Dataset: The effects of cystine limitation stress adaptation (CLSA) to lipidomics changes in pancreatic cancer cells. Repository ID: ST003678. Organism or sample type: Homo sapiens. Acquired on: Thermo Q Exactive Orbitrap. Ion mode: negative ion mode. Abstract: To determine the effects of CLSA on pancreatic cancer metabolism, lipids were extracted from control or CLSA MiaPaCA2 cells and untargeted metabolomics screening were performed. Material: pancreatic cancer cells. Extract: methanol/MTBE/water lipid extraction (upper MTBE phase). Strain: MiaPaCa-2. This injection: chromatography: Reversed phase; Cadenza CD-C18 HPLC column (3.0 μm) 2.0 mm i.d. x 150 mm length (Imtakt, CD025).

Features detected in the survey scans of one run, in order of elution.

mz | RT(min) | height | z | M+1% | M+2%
868.6119 | 25.57 | 4.4e5 | - | - | -
190.9293 | 25.57 | 3.9e5 | - | - | -
227.0931 | 25.57 | 2.1e5 | - | - | -
146.9396 | 25.57 | 1.8e5 | - | - | -
453.0190 | 25.57 | 5.3e4 | - | - | -
551.0334 | 25.57 | 4.9e4 | - | - | -
265.0103 | 25.57 | 4.8e4 | - | - | -
799.6710 | 25.63 | 5.9e5 | - | - | -
207.1397 | 25.63 | 2.6e5 | - | - | -
323.0140 | 25.63 | 2.4e5 | - | - | -
849.6687 | 25.63 | 2.2e5 | - | - | -
255.1607 | 25.63 | 7.5e4 | - | - | -
255.1241 | 25.63 | 7.0e4 | - | - | -
172.0989 | 25.63 | 6.4e4 | - | - | -
339.0088 | 25.63 | 5.7e4 | - | - | -
289.1661 | 25.63 | 5.2e4 | - | - | -
863.6645 | 25.68 | 4.0e5 | - | - | -
772.6286 | 25.68 | 2.2e5 | 1 | 64 | -
902.6920 | 25.68 | 1.9e5 | - | - | -
950.7310 | 25.68 | 1.2e5 | - | - | -
478.8736 | 25.68 | 1.2e5 | - | - | -
827.6417 | 25.72 | 5.2e5 | - | - | -
355.0204 | 25.72 | 2.2e5 | - | - | -
308.9984 | 25.72 | 1.9e5 | - | - | -
494.9701 | 25.72 | 1.2e5 | - | - | -
167.0723 | 25.72 | 1.2e5 | - | - | -
501.0364 | 25.72 | 9.0e4 | - | - | -
313.2390 | 25.72 | 5.9e4 | - | - | -
158.9764 | 25.78 | 4.2e5 | - | - | -
1033.7642 | 25.78 | 3.3e5 | - | - | -
1032.7622 | 25.78 | 3.1e5 | - | - | -
922.4067 | 25.78 | 3.0e5 | - | - | -
180.9902 | 25.78 | 2.1e5 | - | - | -
341.0049 | 25.78 | 1.8e5 | - | - | -
233.1037 | 25.78 | 1.7e5 | - | - | -
229.1449 | 25.78 | 1.6e5 | - | - | -
353.0050 | 25.78 | 8.0e4 | - | - | -
321.0182 | 25.78 | 7.3e4 | - | - | -
255.2334 | 25.78 | 6.9e4 | - | - | -
535.2766 | 25.78 | 6.0e4 | - | - | -
992.6705 | 25.83 | 4.9e5 | 1 | 59 | -
704.6608 | 25.83 | 4.3e5 | 1 | 24 | -
358.9955 | 25.83 | 9.7e4 | - | - | -
481.2297 | 25.83 | 8.3e4 | - | - | -
245.1398 | 25.83 | 7.6e4 | - | - | -
336.9931 | 25.83 | 7.1e4 | - | - | -
375.1302 | 25.83 | 6.2e4 | - | - | -
503.2141 | 25.83 | 5.1e4 | - | - | -
515.0520 | 25.83 | 5.1e4 | - | - | -
846.6296 | 25.89 | 2.4e5 | - | - | -
241.1450 | 25.89 | 1.5e5 | - | - | -
942.6837 | 25.89 | 1.3e5 | - | - | -
215.0569 | 25.89 | 1.1e5 | - | - | -
391.0018 | 25.89 | 1.0e5 | - | - | -
149.0253 | 25.89 | 9.6e4 | - | - | -
794.9555 | 25.89 | 9.3e4 | - | - | -
151.0410 | 25.89 | 8.7e4 | - | - | -
261.1345 | 25.89 | 8.7e4 | - | - | -
853.6586 | 25.93 | 1.5e5 | - | - | -
226.9666 | 25.93 | 1.2e5 | - | - | -
203.0933 | 25.93 | 9.8e4 | - | - | -
231.1242 | 25.93 | 8.1e4 | - | - | -
299.1504 | 25.93 | 7.7e4 | - | - | -
186.1144 | 25.93 | 6.7e4 | - | - | -
339.0089 | 25.93 | 6.6e4 | - | - | -
219.0879 | 25.93 | 6.4e4 | - | - | -
287.0326 | 25.93 | 5.9e4 | - | - | -
748.6134 | 25.98 | 5.9e5 | - | - | -
190.9292 | 25.98 | 3.7e5 | - | - | -
384.9361 | 25.98 | 2.3e5 | - | - | -
213.0387 | 25.98 | 1.4e5 | - | - | -
986.7643 | 25.98 | 1.3e5 | - | - | -
780.6780 | 25.98 | 1.2e5 | - | - | -
146.9670 | 25.98 | 1.2e5 | - | - | -
258.9160 | 25.98 | 9.6e4 | - | - | -
293.1762 | 25.98 | 9.5e4 | - | - | -
319.0025 | 25.98 | 7.0e4 | - | - | -
289.0115 | 25.98 | 6.8e4 | - | - | -
197.9639 | 25.98 | 6.6e4 | - | - | -
159.9802 | 25.98 | 6.1e4 | - | - | -
250.9951 | 25.98 | 5.8e4 | - | - | -
213.0160 | 25.98 | 5.4e4 | - | - | -
271.0212 | 25.98 | 5.1e4 | - | - | -
274.1016 | 25.98 | 5.0e4 | - | - | -
216.0963 | 25.98 | 4.9e4 | - | - | -
452.9236 | 26.04 | 9.4e4 | - | - | -
960.7510 | 26.04 | 9.3e4 | - | - | -
332.9222 | 26.04 | 8.4e4 | - | - | -
379.1616 | 26.04 | 8.3e4 | - | - | -
351.0091 | 26.04 | 8.3e4 | - | - | -
369.0363 | 26.04 | 8.2e4 | - | - | -
307.0025 | 26.04 | 7.5e4 | - | - | -
447.0275 | 26.04 | 6.9e4 | - | - | -
183.1035 | 26.04 | 6.8e4 | - | - | -
505.0111 | 26.04 | 6.2e4 | - | - | -
497.0248 | 26.04 | 6.2e4 | - | - | -
168.9902 | 26.04 | 5.3e4 | - | - | -
483.0455 | 26.04 | 5.3e4 | - | - | -
644.9626 | 26.04 | 5.2e4 | - | - | -
415.1978 | 26.04 | 5.1e4 | - | - | -
